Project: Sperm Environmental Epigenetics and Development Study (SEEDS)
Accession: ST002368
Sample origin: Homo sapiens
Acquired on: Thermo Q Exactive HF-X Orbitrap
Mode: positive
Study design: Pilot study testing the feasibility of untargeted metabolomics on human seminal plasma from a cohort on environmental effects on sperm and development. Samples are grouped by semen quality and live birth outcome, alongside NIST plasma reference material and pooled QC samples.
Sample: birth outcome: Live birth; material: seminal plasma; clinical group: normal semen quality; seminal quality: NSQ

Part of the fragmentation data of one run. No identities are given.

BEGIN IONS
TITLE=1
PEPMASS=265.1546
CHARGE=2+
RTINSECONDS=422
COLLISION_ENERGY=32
317.2095 16
302.7918 8
256.1434 10
251.0089 12
230.1143 12
220.9960 23
219.1397 11
216.1169 12
213.0982 100
202.9859 13
201.1268 15
195.0888 21
174.2695 8
170.9981 10
167.0919 10
159.1183 11
156.0778 81
119.0835 8
110.6723 8
110.0716 92
END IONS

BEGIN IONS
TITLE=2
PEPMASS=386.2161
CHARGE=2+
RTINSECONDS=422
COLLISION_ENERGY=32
644.8890 59
378.2137 77
253.0935 62
215.8378 63
156.0789 58
146.2965 56
129.1024 69
110.0714 100
107.1502 59
96.4388 52
94.5007 68
END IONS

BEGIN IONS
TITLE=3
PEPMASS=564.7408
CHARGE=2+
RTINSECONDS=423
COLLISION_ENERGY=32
564.7430 100
556.2285 15
555.7363 17
547.3135 11
546.3008 42
542.7300 22
534.2278 11
533.7302 17
508.2977 18
462.2950 20
443.2726 20
411.1666 17
213.0980 14
195.0843 14
156.0765 16
136.0752 31
129.1023 16
110.0716 55
102.0554 13
86.0966 31
84.0806 16
84.0445 26
END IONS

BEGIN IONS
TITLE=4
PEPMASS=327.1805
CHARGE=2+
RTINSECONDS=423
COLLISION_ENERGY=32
302.7795 46
220.8062 37
174.9930 38
156.0756 31
136.0762 70
134.6205 25
110.0722 70
98.9848 100
END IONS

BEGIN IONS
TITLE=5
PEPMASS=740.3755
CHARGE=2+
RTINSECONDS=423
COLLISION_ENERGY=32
1047.5153 19
1047.0018 28
1046.4948 25
998.4883 15
907.4394 15
867.4689 29
754.3803 16
736.6330 15
736.3712 21
736.1133 26
735.8590 19
698.6710 19
698.3419 44
698.0377 40
692.3433 18
442.2672 15
420.2378 23
319.1389 18
240.1353 21
136.0754 25
129.1022 100
110.0714 78
END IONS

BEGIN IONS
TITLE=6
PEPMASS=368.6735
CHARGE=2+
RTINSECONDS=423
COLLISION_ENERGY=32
651.8317 22
386.1310 53
361.4056 30
315.1951 49
297.1862 48
271.1047 41
253.0931 100
225.0952 30
208.8832 25
160.8722 19
134.0461 27
110.0711 96
88.0394 72
70.0644 17
END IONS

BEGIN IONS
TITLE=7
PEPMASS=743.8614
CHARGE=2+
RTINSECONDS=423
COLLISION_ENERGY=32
1258.6119 4
1257.6160 7
1013.5399 4
900.4553 7
787.3748 6
743.8675 100
735.8547 4
735.3509 7
688.3021 6
670.8267 4
642.3577 4
345.1401 5
283.1009 4
244.0917 5
230.1137 11
227.0666 4
195.0765 7
147.0770 4
136.0759 4
130.0504 4
129.1020 6
119.0817 19
END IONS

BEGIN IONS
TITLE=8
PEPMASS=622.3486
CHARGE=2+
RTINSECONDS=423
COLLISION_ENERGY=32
1031.5392 27
903.4785 37
613.3450 16
516.2725 28
507.7664 17
507.2668 36
431.2614 21
360.1385 14
341.2201 17
332.1928 47
261.1559 26
259.0930 15
231.0976 21
226.1191 15
213.1597 52
185.1649 100
147.1128 20
129.1023 50
110.0714 17
102.0550 17
101.0710 50
86.0965 82
END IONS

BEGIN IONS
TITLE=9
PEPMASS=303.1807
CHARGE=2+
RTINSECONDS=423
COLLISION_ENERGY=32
489.2605 8
488.2820 8
470.2658 11
444.2775 14
317.2089 9
316.1937 9
315.1936 15
294.1756 21
285.6717 21
285.1703 37
276.1667 13
255.1438 27
253.1303 20
250.1304 9
235.1192 18
201.1268 9
156.0769 100
110.0712 62
99.0807 9
85.0285 19
72.0813 46
70.0652 64
END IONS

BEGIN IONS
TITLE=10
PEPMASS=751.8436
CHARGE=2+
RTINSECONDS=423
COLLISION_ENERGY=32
751.8472 100
743.8113 3
743.3345 10
742.8553 4
729.8311 4
729.3400 2
688.3183 2
687.8214 5
679.3126 4
678.8071 3
670.3010 3
637.2989 2
621.7864 3
579.7755 2
566.2571 2
544.2798 2
506.7493 2
431.1959 3
136.0752 3
129.1026 4
119.0817 4
110.0715 6
END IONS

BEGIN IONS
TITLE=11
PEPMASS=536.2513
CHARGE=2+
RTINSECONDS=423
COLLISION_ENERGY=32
747.3644 12
746.3658 32
648.3004 20
647.3041 100
540.2298 11
533.2747 14
532.2718 77
433.2034 36
425.2001 14
416.1779 11
397.2072 29
326.1349 54
298.1393 71
280.1281 26
239.1509 17
209.0558 11
187.1081 30
129.1027 16
110.0718 29
86.0962 12
84.0807 14
84.0445 27
END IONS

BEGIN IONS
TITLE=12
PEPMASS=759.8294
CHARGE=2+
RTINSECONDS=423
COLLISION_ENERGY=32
1029.4901 22
1001.4807 24
1000.9825 40
1000.4756 40
948.4759 19
948.1281 27
947.7863 23
750.6160 22
750.3584 25
686.3183 25
463.3020 19
462.2957 67
216.0982 23
193.0821 97
187.1081 27
175.0715 64
157.0610 39
147.0765 34
129.1022 70
129.0673 29
110.0716 36
106.0500 100
END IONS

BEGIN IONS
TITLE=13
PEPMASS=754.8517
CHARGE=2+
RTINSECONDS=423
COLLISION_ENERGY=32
1142.5646 2
771.4012 2
754.8581 100
746.8464 3
746.3427 8
745.8384 3
737.3405 2
736.8289 2
732.8393 7
732.3570 4
691.3155 4
690.8237 5
682.3028 4
681.8055 2
668.8180 2
367.1224 4
295.1406 2
251.1083 2
223.1104 3
136.0752 4
129.1019 6
110.0717 6
END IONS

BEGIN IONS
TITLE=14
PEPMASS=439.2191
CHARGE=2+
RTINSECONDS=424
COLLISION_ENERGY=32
616.3252 24
599.2998 23
488.2855 17
439.2213 78
430.7175 19
430.2121 54
421.7114 25
421.2044 23
412.6977 49
403.6974 19
395.1705 25
297.1840 20
267.1111 19
244.0933 28
156.0769 40
133.0599 56
129.0674 22
110.0716 82
88.0395 100
86.0967 26
84.0444 46
70.0653 17
END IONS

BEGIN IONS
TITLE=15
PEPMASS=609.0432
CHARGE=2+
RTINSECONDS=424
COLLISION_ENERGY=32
748.3513 13
692.8171 17
649.2945 14
604.0611 12
471.2492 14
462.2993 28
358.1600 39
245.0779 69
226.1190 14
217.0830 36
201.1226 13
181.0608 13
147.0772 14
136.0756 42
130.0499 12
129.1024 58
110.0714 72
102.0546 15
101.0711 23
86.0965 100
84.0808 46
84.0445 63
END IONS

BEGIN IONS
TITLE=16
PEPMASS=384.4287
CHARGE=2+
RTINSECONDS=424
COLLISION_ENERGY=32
502.6027 28
467.9171 27
378.1358 50
368.9184 36
368.4165 100
322.9432 27
294.9563 32
251.9085 26
220.8838 30
218.8695 26
208.8824 29
203.8793 28
202.8706 25
190.8721 27
136.0777 29
129.1013 23
110.0717 57
102.0556 40
89.2066 26
84.0803 24
84.0443 90
72.0810 24
END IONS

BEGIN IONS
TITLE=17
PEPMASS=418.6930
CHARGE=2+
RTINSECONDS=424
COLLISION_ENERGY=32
524.5740 16
469.8879 16
402.1668 16
400.2457 30
257.9448 13
136.0770 13
124.0682 13
110.0715 100
86.0965 37
84.0798 15
84.0447 34
74.0601 34
72.3635 12
72.0810 28
70.0651 23
END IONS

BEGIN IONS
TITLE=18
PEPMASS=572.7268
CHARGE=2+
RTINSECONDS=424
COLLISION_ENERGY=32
696.3466 10
696.0226 9
689.6439 9
689.3312 12
683.6642 9
683.3289 11
202.0830 21
195.0830 12
185.0554 11
159.0885 13
157.0603 16
129.1022 28
129.0658 8
115.0503 16
110.0715 100
106.0499 95
102.0552 14
101.0714 15
88.0393 13
86.0966 26
84.0808 34
84.0444 38
END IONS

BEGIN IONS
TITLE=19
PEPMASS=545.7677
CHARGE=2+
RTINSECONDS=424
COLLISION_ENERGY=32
825.4009 13
824.4013 36
796.4091 17
615.2664 8
614.2628 42
597.2408 8
536.7722 13
500.2310 12
472.2393 8
412.7053 10
404.1903 8
399.2114 10
398.7075 48
356.1627 12
307.6375 8
267.1337 29
249.1252 11
245.0771 15
217.0824 10
120.0813 100
87.0557 11
86.0962 18
END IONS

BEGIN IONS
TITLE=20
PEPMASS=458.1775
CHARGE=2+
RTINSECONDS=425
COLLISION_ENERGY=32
688.2339 6
687.2441 17
572.2029 3
483.1478 8
368.1185 9
350.1085 3
271.1035 3
253.0936 11
229.1179 7
225.0960 4
202.1264 9
201.1235 100
183.1112 6
164.0812 3
156.1018 11
156.0772 4
141.1020 9
130.0496 3
129.1018 4
110.0715 42
88.0397 7
86.0965 29
END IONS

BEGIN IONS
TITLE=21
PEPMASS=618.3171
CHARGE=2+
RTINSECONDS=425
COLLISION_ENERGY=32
878.4739 9
765.3907 22
666.3209 27
649.2933 7
503.2553 12
471.2456 20
389.2112 10
358.1607 56
330.1664 7
245.0768 100
243.1460 12
227.1749 8
226.1197 12
217.0821 47
209.0919 7
199.1805 8
199.0718 7
181.0613 12
147.0766 9
136.0758 20
129.1024 24
86.0965 32
END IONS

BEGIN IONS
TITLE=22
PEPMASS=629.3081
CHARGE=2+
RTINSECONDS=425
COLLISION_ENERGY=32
1013.5383 4
997.4957 3
901.4515 4
900.4575 10
788.3756 3
787.3707 14
688.3030 9
629.3079 100
621.2917 3
620.7956 6
571.7913 3
529.2767 3
507.2726 5
471.2443 4
358.1604 11
245.0766 31
217.0818 21
199.0710 4
181.0610 8
147.0768 5
130.0499 5
102.0545 3
END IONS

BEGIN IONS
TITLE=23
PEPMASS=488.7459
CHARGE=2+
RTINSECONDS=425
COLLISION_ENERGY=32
711.3633 10
710.3586 40
682.3601 16
501.2278 7
500.2208 48
479.7407 11
472.2246 9
415.2196 8
386.1796 15
342.1861 10
341.6854 40
299.1421 11
290.6271 8
267.1339 27
249.1239 13
136.0755 14
120.0814 100
120.0647 18
86.0963 15
74.0601 7
72.0807 13
70.0653 65
END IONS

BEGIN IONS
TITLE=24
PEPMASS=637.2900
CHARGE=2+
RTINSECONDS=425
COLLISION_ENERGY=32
776.3857 5
770.3906 7
655.3193 6
637.2921 100
629.2767 7
628.7779 14
573.2668 7
564.7420 6
507.2420 9
506.7487 5
218.1138 5
202.0815 8
195.0849 7
159.1178 6
159.0870 6
147.0766 68
130.0499 73
129.1018 8
129.0671 6
110.0716 38
102.0553 12
101.0710 15
END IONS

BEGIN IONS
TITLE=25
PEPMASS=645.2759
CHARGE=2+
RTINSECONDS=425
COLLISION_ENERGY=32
645.2792 79
636.7662 25
636.2714 18
594.7585 19
594.2632 64
593.7646 100
585.2535 16
584.7596 12
572.7444 19
572.2428 36
563.7375 11
563.2383 18
523.2402 10
358.1605 12
245.0766 26
217.0817 17
208.1081 11
147.0765 15
136.0756 11
130.0498 13
129.1023 16
110.0716 12
END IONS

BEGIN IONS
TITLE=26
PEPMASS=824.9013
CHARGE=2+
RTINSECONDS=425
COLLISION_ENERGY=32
1433.6600 27
1338.6963 23
1210.6346 39
1139.5875 31
828.4446 29
827.4374 90
822.3655 63
816.3798 31
799.4282 26
734.8552 59
734.3694 83
714.3475 49
670.3375 28
669.8423 52
293.1125 79
247.1079 33
244.0920 42
216.0981 100
200.1027 26
182.0809 59
181.0616 34
136.0760 46
END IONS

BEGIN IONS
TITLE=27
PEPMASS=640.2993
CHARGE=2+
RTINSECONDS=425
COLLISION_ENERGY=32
1257.6079 3
640.2998 100
632.2887 4
631.7864 6
631.2871 2
630.7975 7
630.2973 13
622.2815 2
621.2947 2
618.2932 2
617.7872 3
583.2902 3
582.7855 7
576.7724 3
576.2709 6
567.7555 2
518.7610 2
518.2667 3
245.0774 2
136.0759 4
129.1011 2
110.0715 7
END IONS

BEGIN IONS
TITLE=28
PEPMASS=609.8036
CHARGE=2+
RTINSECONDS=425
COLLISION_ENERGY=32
861.4489 10
748.3627 20
649.2949 19
486.2297 8
471.2454 16
372.1890 9
358.1607 55
245.0767 100
243.1451 10
227.1751 9
226.1201 14
217.0819 51
209.0921 8
199.1810 10
199.0708 9
185.1646 7
181.0613 14
136.0757 32
129.1023 28
102.0550 8
101.0710 8
86.0964 50
END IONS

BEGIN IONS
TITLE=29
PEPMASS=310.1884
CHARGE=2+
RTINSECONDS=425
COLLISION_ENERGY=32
488.2754 9
470.2629 13
333.2059 7
315.1950 15
297.1831 12
296.9146 5
292.1779 15
278.1737 5
269.1599 16
250.0940 5
208.8804 7
156.0769 39
134.0816 9
134.0600 100
110.0712 21
95.0741 4
86.0963 37
57.6974 3
END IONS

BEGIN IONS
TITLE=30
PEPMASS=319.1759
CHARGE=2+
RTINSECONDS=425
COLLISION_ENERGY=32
322.9507 34
322.1197 17
304.9391 33
292.1609 36
267.1052 29
249.1007 23
221.1042 15
220.8840 48
218.8684 46
202.8736 34
158.3190 17
156.0774 100
110.0710 61
101.2006 15
84.0441 29
END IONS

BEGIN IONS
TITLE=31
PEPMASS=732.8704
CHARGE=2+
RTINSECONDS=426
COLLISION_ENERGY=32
878.4512 37
765.3884 45
666.3247 70
503.2419 41
474.1828 28
471.2430 26
389.2085 29
358.1634 52
345.1418 34
245.0767 67
244.0943 29
243.1420 33
230.1126 61
226.1202 42
195.0788 33
185.1655 26
147.0768 34
136.0752 78
129.1024 100
119.0814 57
110.0715 51
101.0708 25
END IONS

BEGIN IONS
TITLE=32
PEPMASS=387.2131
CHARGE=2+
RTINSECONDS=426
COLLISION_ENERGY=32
771.2115 57
378.2095 82
369.2008 53
368.6995 54
363.7127 42
302.7944 58
178.1643 46
156.0764 61
110.0719 75
98.0012 40
86.0963 54
85.3802 51
84.0444 84
74.0602 100
67.7742 43
END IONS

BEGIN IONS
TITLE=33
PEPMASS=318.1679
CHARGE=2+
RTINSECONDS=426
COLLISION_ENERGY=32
301.1541 66
297.1906 22
267.1079 48
249.0987 36
220.8812 21
218.8653 32
202.8719 24
159.0906 100
156.0765 56
144.0815 44
132.0811 30
125.6675 21
110.0707 85
90.6670 19
86.0965 34
84.0440 27
69.0698 18
54.9663 18
END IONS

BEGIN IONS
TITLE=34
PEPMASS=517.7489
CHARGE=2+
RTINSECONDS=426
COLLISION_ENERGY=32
834.4171 23
833.4146 71
732.3691 53
604.3251 17
603.3254 77
509.2407 50
508.7449 57
500.2328 31
474.2830 25
408.2064 17
303.1300 17
269.1250 17
205.0972 50
202.0823 100
188.0708 80
185.0562 36
159.0927 25
157.0614 48
115.0503 47
112.0874 18
86.0964 22
84.0445 26
END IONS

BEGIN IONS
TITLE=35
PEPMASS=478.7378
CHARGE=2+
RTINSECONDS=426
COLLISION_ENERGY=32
632.3448 9
631.3409 45
533.2775 12
532.2731 66
425.1998 10
403.2300 58
397.2085 19
326.1341 34
304.1613 22
298.1396 53
287.1349 16
280.1291 19
274.1865 11
229.1192 15
209.0552 11
201.1236 18
187.1081 10
183.1129 8
84.0810 9
84.0444 11
72.0809 100
70.0652 10
END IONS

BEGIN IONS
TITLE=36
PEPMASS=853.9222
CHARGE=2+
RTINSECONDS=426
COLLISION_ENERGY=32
1269.5856 17
1268.5785 35
853.9203 100
836.3553 5
699.3191 5
635.2978 21
634.7979 42
570.2930 8
439.2570 6
421.2451 9
411.2610 10
393.2499 7
326.1712 23
313.1509 5
308.1609 8
295.1411 6
225.1324 4
218.1503 7
216.0978 6
197.1295 9
187.1442 11
129.1024 11
END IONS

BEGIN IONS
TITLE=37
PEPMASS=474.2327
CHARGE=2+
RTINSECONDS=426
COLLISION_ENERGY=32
733.3660 28
732.3678 100
603.3266 88
465.7225 86
465.2281 94
442.7173 44
216.0984 64
205.0971 60
188.1042 75
188.0705 98
171.0764 50
159.0920 45
143.0816 54
129.0661 37
112.0871 29
102.0552 32
88.0394 47
87.0553 69
86.0964 33
84.0446 46
74.0602 37
70.0653 34
END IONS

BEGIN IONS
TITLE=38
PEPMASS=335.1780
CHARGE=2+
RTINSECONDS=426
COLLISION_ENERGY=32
488.2773 11
470.2673 18
424.2600 7
397.1778 10
326.1748 12
319.1406 38
317.6715 8
317.1637 27
315.1964 26
302.1181 7
301.1295 18
297.1849 17
217.1223 7
185.0969 6
159.0921 25
156.0771 80
147.0432 10
137.0798 6
136.0759 100
119.0486 13
110.0715 44
91.0544 10
END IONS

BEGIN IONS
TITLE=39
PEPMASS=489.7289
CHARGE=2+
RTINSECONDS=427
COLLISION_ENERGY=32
956.4600 6
730.4086 7
711.3661 15
501.2261 13
500.2239 15
489.7283 100
480.2465 6
425.2069 10
376.7001 8
342.1869 15
341.6848 8
267.1356 10
201.1230 8
121.0847 11
120.0813 45
120.0647 8
110.0714 7
88.0395 6
86.0965 9
84.0445 8
72.0808 10
70.0653 38
END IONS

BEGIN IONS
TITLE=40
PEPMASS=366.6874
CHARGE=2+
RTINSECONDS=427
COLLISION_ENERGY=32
510.2677 26
482.2731 21
398.1844 7
397.1832 46
369.1886 10
335.1800 8
334.6791 28
205.0973 31
189.0744 9
188.0707 100
187.0870 9
170.0597 7
159.0919 69
146.0601 20
132.0810 9
130.0655 35
115.0868 15
112.0871 21
102.0551 13
86.0965 32
84.0445 27
70.0653 21
END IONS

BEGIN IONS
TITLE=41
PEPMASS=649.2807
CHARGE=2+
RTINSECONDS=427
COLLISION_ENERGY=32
895.0126 7
858.4984 14
858.0043 11
643.3634 11
643.0300 17
642.6974 29
642.3644 26
463.2997 15
462.2968 54
343.1599 6
267.1086 10
249.0984 11
229.1187 12
202.1264 12
201.1236 100
183.1140 11
158.0934 6
156.1022 8
156.0770 72
141.1024 11
129.1023 37
110.0715 77
END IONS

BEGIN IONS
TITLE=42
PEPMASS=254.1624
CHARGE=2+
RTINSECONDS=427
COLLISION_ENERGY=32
347.2393 37
288.1955 48
240.9410 15
114.1027 90
99.0809 72
81.0699 100
END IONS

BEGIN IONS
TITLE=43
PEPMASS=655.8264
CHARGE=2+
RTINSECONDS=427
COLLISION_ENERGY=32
650.0105 8
649.3478 9
647.3218 59
646.8233 100
638.3115 7
637.8133 7
629.2909 9
603.3041 7
598.3099 8
589.8044 9
589.3072 24
550.7868 12
536.7850 10
479.7101 15
462.2935 10
444.2849 18
306.1168 10
201.1236 20
187.1092 17
156.0774 18
129.1031 15
110.0715 52
END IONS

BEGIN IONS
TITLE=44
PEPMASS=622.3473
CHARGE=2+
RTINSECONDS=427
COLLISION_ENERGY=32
688.5958 12
618.3106 11
605.3162 10
604.3247 22
462.3008 31
274.0919 21
204.0863 10
201.1238 37
147.0763 20
144.0655 15
138.0547 12
136.0763 32
132.1020 14
129.1023 86
129.0665 13
126.0549 16
121.0287 14
120.0810 27
110.0716 100
102.0552 16
101.0712 38
86.0965 94
END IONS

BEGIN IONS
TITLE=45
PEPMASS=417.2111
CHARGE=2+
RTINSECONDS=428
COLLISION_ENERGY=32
732.3685 20
604.3282 20
603.3258 90
474.2831 12
417.2154 24
286.1505 12
269.1253 17
231.0976 48
205.0971 26
203.1027 100
188.0707 50
185.0923 21
168.0653 22
159.0944 15
140.0701 33
112.0878 11
102.0550 21
101.0708 12
86.0965 15
84.0444 41
74.0602 87
70.0653 14
END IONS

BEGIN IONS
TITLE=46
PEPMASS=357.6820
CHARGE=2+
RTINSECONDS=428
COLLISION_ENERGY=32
510.2685 24
482.2732 23
398.1879 8
397.1828 53
369.1892 11
335.1774 7
334.6798 25
241.0840 6
205.0976 23
189.0750 7
188.0707 100
187.0867 7
170.0599 9
159.0919 63
146.0601 21
132.0811 10
130.0656 31
115.0869 15
112.0871 20
86.0965 27
84.0445 15
70.0653 23
END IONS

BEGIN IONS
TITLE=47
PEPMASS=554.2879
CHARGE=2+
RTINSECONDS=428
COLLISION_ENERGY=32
750.4147 15
637.3311 24
620.3086 10
538.2634 20
521.2335 10
471.2455 13
375.1988 10
358.1624 53
261.1555 13
245.0770 100
243.1441 14
227.1739 10
226.1186 18
217.0822 59
209.0921 11
199.1811 14
181.0612 18
136.0759 31
129.1025 52
86.0965 57
84.0810 20
84.0445 11
END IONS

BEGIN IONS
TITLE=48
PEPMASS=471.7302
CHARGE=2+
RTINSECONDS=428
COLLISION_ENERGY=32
617.3268 36
519.2590 10
518.2571 68
404.2352 11
403.2303 73
397.2078 15
326.1355 33
304.1612 19
298.1400 58
287.1346 16
280.1295 23
274.1878 23
245.0732 10
239.1507 11
227.0665 8
215.1026 7
209.0562 11
187.1079 24
181.0609 7
84.0444 13
72.0809 100
70.0654 7
END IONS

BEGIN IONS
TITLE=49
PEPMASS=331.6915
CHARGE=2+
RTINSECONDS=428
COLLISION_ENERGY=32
527.2839 24
322.6876 29
315.1998 25
313.6834 18
313.1707 24
312.1664 100
302.8062 20
297.1871 27
279.1743 13
237.1334 67
231.8635 12
220.1097 24
213.0963 75
209.1401 13
199.0198 14
166.0614 36
110.0716 75
105.3663 11
95.0858 13
84.0811 16
81.0700 16
72.0809 67
END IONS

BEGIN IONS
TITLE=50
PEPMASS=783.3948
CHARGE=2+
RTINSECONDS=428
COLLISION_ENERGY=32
878.4753 41
783.3900 60
766.3818 33
765.3875 71
667.3238 28
666.3209 100
503.2530 48
389.2123 43
358.1631 27
261.1189 31
245.0763 36
244.0922 49
243.1448 39
227.0652 33
226.1224 39
185.0911 34
175.1075 31
147.0767 41
136.0757 61
130.0860 44
130.0509 29
129.1024 85
END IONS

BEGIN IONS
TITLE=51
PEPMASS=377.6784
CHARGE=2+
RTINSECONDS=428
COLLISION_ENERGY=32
733.3502 20
732.3715 67
377.6783 89
349.0481 100
331.0361 41
303.0439 63
285.0338 59
275.0493 16
257.0363 16
248.0376 68
243.0877 57
241.0837 29
231.0589 41
188.0707 18
176.0167 16
159.0920 17
130.0660 39
115.0876 17
112.0874 26
86.0964 23
84.0451 24
70.0654 25
END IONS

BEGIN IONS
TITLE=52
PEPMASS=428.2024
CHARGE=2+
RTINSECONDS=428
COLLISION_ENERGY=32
834.4100 8
833.4283 16
647.3305 5
603.3233 5
516.2404 4
428.2015 100
419.2341 5
406.1853 4
335.1628 5
269.1239 4
251.1134 5
241.0777 3
231.0968 5
225.1725 3
203.1021 7
116.0706 4
112.0869 3
110.0713 4
102.0549 4
86.0962 6
84.0445 9
70.0651 5
END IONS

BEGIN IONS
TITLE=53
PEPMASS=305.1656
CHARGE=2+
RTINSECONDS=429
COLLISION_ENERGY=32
365.9445 17
259.1442 38
220.8839 63
219.8746 17
218.8695 100
216.6711 19
202.8742 53
201.8657 23
200.8581 23
129.1028 35
120.0812 72
108.4359 15
106.0505 64
90.5870 17
84.0811 36
60.0447 22
51.9403 19
END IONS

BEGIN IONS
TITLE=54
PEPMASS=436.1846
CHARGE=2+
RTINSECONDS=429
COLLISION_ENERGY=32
418.2579 29
414.6749 30
414.1724 100
405.6567 7
405.1682 10
400.2474 18
353.2108 6
343.1400 8
321.1368 32
312.6256 7
312.1308 7
290.1392 9
241.5850 7
205.0981 7
188.0706 11
159.0917 45
130.0653 27
110.0717 7
86.0961 8
84.0809 7
81.0696 10
70.0653 74
END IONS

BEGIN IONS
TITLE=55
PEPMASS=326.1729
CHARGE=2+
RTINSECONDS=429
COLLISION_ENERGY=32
488.2708 10
471.2709 5
470.2651 22
424.2570 8
326.1767 14
319.1401 26
317.6675 9
317.1679 34
315.1961 16
308.6603 4
308.1612 5
302.1161 7
301.1292 14
297.1863 16
185.0965 5
156.0770 68
147.0445 10
137.0799 7
136.0759 100
119.0490 13
110.0713 44
91.0545 10
END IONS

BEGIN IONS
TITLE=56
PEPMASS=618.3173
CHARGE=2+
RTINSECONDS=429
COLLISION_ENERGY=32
878.4803 9
765.3929 28
666.3178 35
649.2960 9
618.3080 20
471.2491 25
389.2042 11
358.1609 63
245.0767 100
243.1459 16
226.1198 13
217.0820 57
209.0934 9
199.0714 9
181.0614 10
147.0770 14
136.0762 33
130.0505 9
129.1023 40
110.0719 15
102.0549 9
86.0967 52
END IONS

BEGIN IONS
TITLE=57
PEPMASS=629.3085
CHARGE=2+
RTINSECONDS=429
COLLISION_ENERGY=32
790.4216 22
790.0871 16
789.4269 15
714.0286 13
629.3146 100
625.3264 17
620.7991 14
601.3256 12
516.2406 16
460.2783 16
245.0768 13
241.0818 14
201.1239 62
147.0762 53
141.1021 14
136.0755 24
130.0500 54
129.1023 62
120.0815 15
110.0714 97
102.0551 20
101.0714 24
END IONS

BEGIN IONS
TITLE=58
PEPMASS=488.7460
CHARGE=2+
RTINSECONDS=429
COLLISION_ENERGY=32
558.2513 18
493.2028 18
442.2668 55
206.3271 16
201.1246 33
156.0767 27
136.0758 31
129.1029 48
120.0816 49
110.0713 100
86.0961 46
84.5341 15
84.0808 49
84.0447 37
77.2700 15
72.0807 25
70.0653 77
END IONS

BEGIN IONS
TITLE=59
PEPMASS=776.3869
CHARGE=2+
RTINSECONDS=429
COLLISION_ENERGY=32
886.4459 25
878.4727 34
787.3881 26
776.3909 61
765.3896 52
666.3220 94
649.2980 26
503.2545 44
389.2110 38
358.1606 29
261.1205 30
245.0779 32
244.0918 49
243.1449 32
227.0662 30
226.1229 33
171.0766 33
147.0763 38
136.0758 66
130.0501 27
129.1024 100
110.0716 28
END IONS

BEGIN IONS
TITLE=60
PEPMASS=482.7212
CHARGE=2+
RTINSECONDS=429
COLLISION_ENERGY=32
942.4467 5
813.4162 3
716.3924 4
566.6589 4
482.7213 100
418.1990 8
403.2294 16
397.1867 5
369.6904 8
298.1399 3
287.1368 3
274.1867 8
239.1492 3
201.1242 7
156.0769 3
129.1022 4
115.0864 4
110.0715 11
86.0965 6
84.0807 5
72.0808 9
70.0654 4
END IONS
